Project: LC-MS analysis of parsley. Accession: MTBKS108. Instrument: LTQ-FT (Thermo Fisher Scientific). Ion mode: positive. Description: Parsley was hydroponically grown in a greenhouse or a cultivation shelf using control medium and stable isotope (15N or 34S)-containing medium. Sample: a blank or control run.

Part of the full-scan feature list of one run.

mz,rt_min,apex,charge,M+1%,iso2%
628.1948,100.29,1.1e4,-,-,-
1265.1294,100.29,9.5e3,-,-,-
685.4350,100.29,9.3e3,-,-,-
611.6043,100.29,9.2e3,-,-,-
391.2844,100.29,7.8e3,-,-,-
489.2038,100.29,7.1e3,-,-,-
760.5782,100.29,6.9e3,-,-,-
721.5075,100.29,6.2e3,-,-,-
950.8274,100.29,6.0e3,-,-,-
345.2818,100.32,1.6e4,-,-,-
921.4475,100.32,1.5e4,-,-,-
407.3365,100.32,1.1e4,-,-,-
744.5820,100.32,1.1e4,-,-,-
564.8812,100.32,8.7e3,-,-,-
643.5118,100.32,8.2e3,-,-,-
834.5793,100.32,4.6e3,-,-,-
438.3791,100.36,1.7e4,-,-,-
429.3188,100.36,1.5e4,-,-,-
394.9183,100.36,1.4e4,-,-,-
424.3635,100.36,1.3e4,-,-,-
517.3448,100.36,1.2e4,-,-,-
527.4334,100.36,8.6e3,-,-,-
698.2482,100.36,7.8e3,-,-,-
707.4931,100.36,7.0e3,-,-,-
839.5713,100.39,1.4e4,-,-,-
377.3266,100.39,1.0e4,-,-,-
658.5714,100.39,7.9e3,-,-,-
855.5463,100.39,7.9e3,-,-,-
450.7880,100.42,1.1e4,-,-,-
422.2999,100.42,1.0e4,-,-,-
450.2238,100.42,9.9e3,-,-,-
590.3899,100.42,9.8e3,-,-,-
426.2880,100.42,9.7e3,-,-,-
953.8372,100.42,9.3e3,-,-,-
520.3111,100.42,8.8e3,-,-,-
517.4695,100.42,8.7e3,-,-,-
958.3996,100.42,8.2e3,-,-,-
747.5218,100.42,7.1e3,-,-,-
345.2820,100.46,1.6e4,-,-,-
271.1879,100.46,1.4e4,-,-,-
408.3682,100.46,8.0e3,-,-,-
679.4493,100.49,1.3e4,-,-,-
614.3516,100.49,1.3e4,-,-,-
377.3258,100.49,1.1e4,-,-,-
363.3104,100.49,1.0e4,-,-,-
220.2394,100.49,7.5e3,-,-,-
448.5392,100.53,9.6e3,-,-,-
658.4885,100.53,7.2e3,-,-,-
449.9422,100.56,1.2e4,-,-,-
774.5931,100.56,1.0e4,-,-,-
610.1834,100.56,8.8e3,-,-,-
519.4619,100.56,8.7e3,-,-,-
283.2824,100.56,8.4e3,-,-,-
674.5930,100.56,6.8e3,-,-,-
772.6133,100.56,5.7e3,-,-,-
1129.4086,100.59,1.6e4,-,-,-
271.1878,100.59,1.2e4,-,-,-
716.5520,100.59,1.1e4,-,-,-
672.5260,100.59,9.8e3,-,-,-
163.8062,100.59,8.2e3,-,-,-
458.2778,100.59,7.7e3,-,-,-
425.2848,100.62,1.7e4,-,-,-
394.3526,100.62,1.2e4,-,-,-
566.3523,100.62,6.7e3,-,-,-
239.2121,100.62,6.1e3,-,-,-
789.7765,100.66,1.6e4,-,-,-
249.2058,100.66,1.5e4,-,-,-
368.5766,100.66,1.5e4,-,-,-
448.2598,100.66,1.2e4,-,-,-
198.1843,100.66,7.5e3,-,-,-
668.5979,100.66,5.4e3,-,-,-
614.2665,100.69,1.3e4,-,-,-
520.0879,100.69,1.2e4,-,-,-
540.4468,100.69,1.2e4,-,-,-
656.6011,100.69,1.1e4,-,-,-
430.3166,100.69,9.0e3,-,-,-
967.8388,100.69,9.0e3,-,-,-
460.7137,100.69,8.0e3,-,-,-
444.4045,100.69,7.1e3,-,-,-
522.3288,100.69,5.1e3,-,-,-
628.4992,100.72,1.4e4,-,-,-
198.1853,100.72,1.2e4,-,-,-
440.2675,100.72,8.9e3,-,-,-
686.5417,100.72,8.7e3,-,-,-
466.2639,100.72,8.4e3,-,-,-
220.2422,100.72,7.5e3,-,-,-
657.5662,100.76,1.6e4,1,60,-
510.4358,100.76,1.0e4,-,-,-
837.2112,100.76,9.6e3,-,-,-
751.5172,100.76,8.3e3,-,-,-
614.4650,100.76,4.8e3,-,-,-
702.5368,100.79,1.7e4,-,-,-
345.2820,100.79,1.5e4,-,-,-
520.9671,100.79,1.1e4,-,-,-
480.9197,100.79,1.0e4,-,-,-
564.2774,100.79,9.2e3,-,-,-
702.2135,100.83,1.0e4,-,-,-
490.3015,100.83,8.1e3,-,-,-
341.2505,100.83,7.2e3,-,-,-
494.2968,100.83,5.1e3,-,-,-
